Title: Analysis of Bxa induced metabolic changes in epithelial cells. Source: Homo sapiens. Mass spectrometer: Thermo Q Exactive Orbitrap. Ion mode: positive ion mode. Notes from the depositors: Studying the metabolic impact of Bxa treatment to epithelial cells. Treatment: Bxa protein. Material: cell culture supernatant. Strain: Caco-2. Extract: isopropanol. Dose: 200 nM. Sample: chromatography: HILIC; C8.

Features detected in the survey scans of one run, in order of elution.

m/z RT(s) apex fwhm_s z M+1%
543.117 487 1.8e5 2 1 17
375.066 487 1.8e5 2 1 9
535.130 487 1.6e5 2 2 35
611.169 487 1.3e5 2 2 42
619.156 487 1.1e5 2 2 47
527.645 487 6.9e4 2 - -
627.143 487 4.1e4 2 2 46
451.104 487 3.6e4 2 2 31
391.040 487 2.9e4 2 - -
795.193 487 1.7e4 2 1 27
711.168 487 7.1e4 2 1 25
101.071 487 5.4e4 1 - -
703.181 487 5.2e4 2 2 55
559.091 487 2.1e4 2 - -
505.161 487 7.1e4 3 - -
203.114 487 6.5e4 3 1 10
516.152 487 3.6e4 3 2 40
76.076 487 3.1e4 3 - -
787.206 487 2.7e4 3 2 66
353.084 487 1.9e4 4 - -
168.006 488 5.2e4 8 - -
148.073 489 1.9e5 2 1 6
171.063 489 2.7e4 8 - -
483.179 489 2.0e4 6 - -
169.062 490 3.6e4 7 - -
146.523 490 2.7e4 3 - -
147.632 490 2.6e4 4 - -
173.454 490 2.1e4 2 - -
80.049 490 1.9e4 5 - -
130.512 490 1.8e4 4 - -
129.590 490 1.8e4 4 - -
102.055 490 1.2e5 4 - -
293.146 490 6.3e4 4 1 13
477.162 490 5.3e4 5 1 22
338.113 490 3.1e4 10 - -
85.028 490 2.8e4 4 - -
331.093 491 4.0e4 6 - -
779.219 491 3.1e4 9 - -
219.134 491 4.9e4 4 - -
129.066 491 3.3e4 5 - -
173.453 491 2.6e4 4 - -
130.053 492 1.6e5 4 - -
130.055 492 5.1e4 3 - -
130.054 492 8.8e4 5 - -
695.695 492 2.8e4 13 - -
503.097 493 2.7e4 13 - -
524.135 493 2.3e4 9 2 38
117.068 494 2.7e4 4 - -
160.034 495 6.5e4 3 - -
627.143 495 2.7e4 7 1 19
144.102 495 2.3e4 8 - -
647.102 495 1.9e4 10 - -
516.152 495 3.7e4 7 2 35
202.069 495 3.1e4 9 - -
130.086 496 5.2e4 3 1 7
328.086 496 2.2e4 3 - -
443.117 497 1.3e5 8 2 27
451.104 497 2.7e4 6 2 35
479.051 497 2.7e4 12 - -
457.069 497 2.0e4 11 - -
535.130 497 9.0e4 7 2 38
186.112 497 2.0e4 3 - -
467.302 497 1.8e4 4 2 48
137.071 497 6.5e4 1 - -
175.119 497 1.8e4 7 - -
248.164 498 5.9e4 7 1 15
152.071 498 5.8e4 7 - -
427.079 498 3.0e4 6 - -
259.028 498 2.8e4 7 - -
250.178 498 2.6e4 6 - -
317.325 498 1.9e4 8 - -
140.068 498 1.9e4 5 - -
240.121 499 2.6e4 3 - -
310.999 499 2.0e4 10 - -
276.144 499 5.3e4 4 - -
118.086 500 1.8e5 3 - -
327.015 500 2.8e4 12 - -
268.052 500 1.8e4 3 - -
105.104 500 3.7e4 2 - -
160.133 502 1.6e5 2 - -
105.104 502 6.5e4 3 - -
176.041 504 2.9e4 4 - -
416.198 505 1.4e5 2 1 12
133.074 505 4.7e4 3 - -
547.267 505 2.5e4 2 - -
90.055 505 1.5e5 4 - -
453.180 505 5.3e4 3 1 11
322.110 505 4.9e4 6 1 15
307.110 505 3.1e4 3 - -
490.161 505 2.7e4 6 - -
438.180 505 2.7e4 3 1 15
344.092 505 2.0e4 4 - -
160.097 505 3.0e4 3 - -
152.022 505 2.1e4 6 - -
161.038 506 3.1e4 4 - -
222.113 506 2.4e4 8 - -
84.044 507 7.5e4 12 - -
273.254 507 1.9e4 5 1 20
176.103 507 1.5e5 1 - -
393.147 507 2.5e4 3 - -
359.007 507 2.3e4 3 - -
116.071 508 1.8e5 4 - -
184.986 508 1.3e5 3 - -
355.012 508 6.7e4 3 1 10
408.147 508 2.2e4 4 1 21
201.087 508 6.2e4 3 1 15
148.097 508 5.4e4 7 1 8
430.129 508 5.3e4 3 1 17
489.315 508 2.8e4 5 2 50
262.078 508 1.5e5 3 1 8
256.070 508 1.0e5 3 1 9
330.065 508 2.4e4 4 - -
669.217 508 2.1e4 2 - -
479.184 508 1.9e4 2 - -
501.166 509 1.3e5 2 1 16
214.059 509 4.1e4 3 - -
278.052 509 3.9e4 3 - -
459.155 509 2.2e4 3 - -
220.067 509 4.1e4 4 - -
159.076 509 1.8e5 4 1 6
189.123 510 2.8e4 4 - -
203.081 510 1.1e5 19 - -
146.081 510 6.2e4 6 1 9
570.458 510 1.9e4 39 - -
116.071 510 1.4e5 5 - -
186.981 510 9.2e4 4 - -
140.068 511 3.4e4 11 - -
175.108 511 1.0e5 2 1 8
141.983 511 5.5e4 4 - -
525.389 511 1.8e4 4 2 64
197.090 511 3.1e4 4 - -
482.405 511 2.9e4 41 - -
171.186 511 2.2e4 31 - -
102.128 512 4.7e4 40 - -
307.123 512 1.9e4 4 - -
185.115 512 1.9e4 19 - -
226.952 512 3.4e4 14 - -
250.178 512 4.3e4 17 - -
100.112 512 2.1e4 40 - -
203.081 513 1.2e5 5 - -
163.123 513 5.4e4 4 1 11
270.984 513 1.9e4 15 - -
144.982 513 8.3e4 23 - -
171.084 514 5.5e4 20 - -
143.959 514 1.2e5 6 - -
74.096 514 1.1e5 11 - -
228.196 514 4.2e4 22 - -
347.150 514 1.9e4 4 - -
123.080 515 8.7e4 21 - -
152.071 515 6.1e4 19 - -
216.063 515 4.5e4 3 - -
298.101 515 4.4e4 5 1 10
228.098 515 4.0e4 3 1 12
320.083 515 1.8e4 4 - -
116.071 516 1.0e5 10 - -
114.091 516 1.9e4 40 - -
158.027 516 1.1e5 20 - -
262.180 516 3.5e4 41 - -
317.325 516 2.7e4 39 - -
242.077 516 3.0e4 6 - -
130.159 516 1.9e4 40 - -
372.995 516 1.8e4 3 - -
143.959 517 1.6e5 2 - -
140.996 517 1.2e5 10 - -
511.328 517 2.7e4 6 2 50
107.070 517 2.0e4 39 - -
353.011 517 1.9e4 4 - -
104.071 517 6.2e4 2 - -
163.965 517 4.5e4 14 - -
142.991 517 4.3e4 12 - -
371.000 517 4.1e4 4 - -
399.251 517 3.5e4 21 - -
163.133 518 1.3e5 37 - -
161.970 518 1.1e5 14 - -
146.118 518 1.0e5 1 - -
434.189 518 3.7e4 6 1 24
146.980 518 3.7e4 40 - -
306.895 518 3.4e4 13 - -
231.116 518 2.5e4 41 - -
117.980 518 2.0e4 9 - -
188.979 518 2.2e4 13 - -
347.156 519 1.1e5 4 1 12
116.972 519 3.8e4 12 - -
104.071 519 1.5e5 2 1 3
330.300 519 3.0e4 39 - -
238.907 519 2.6e4 12 - -
143.959 520 1.2e5 6 1 4
144.102 520 7.8e4 4 1 7
166.086 520 4.4e4 25 - -
226.105 521 3.1e4 3 - -
205.120 521 1.8e4 4 - -
168.099 521 2.0e4 3 - -
140.962 522 2.7e4 42 - -
74.096 522 1.1e5 17 - -
156.102 522 1.7e5 2 - -
83.060 522 2.3e4 4 - -
262.165 523 3.0e4 4 - -
526.432 523 2.5e4 40 - -
296.046 523 4.5e4 15 - -
112.006 523 3.5e4 1 - -
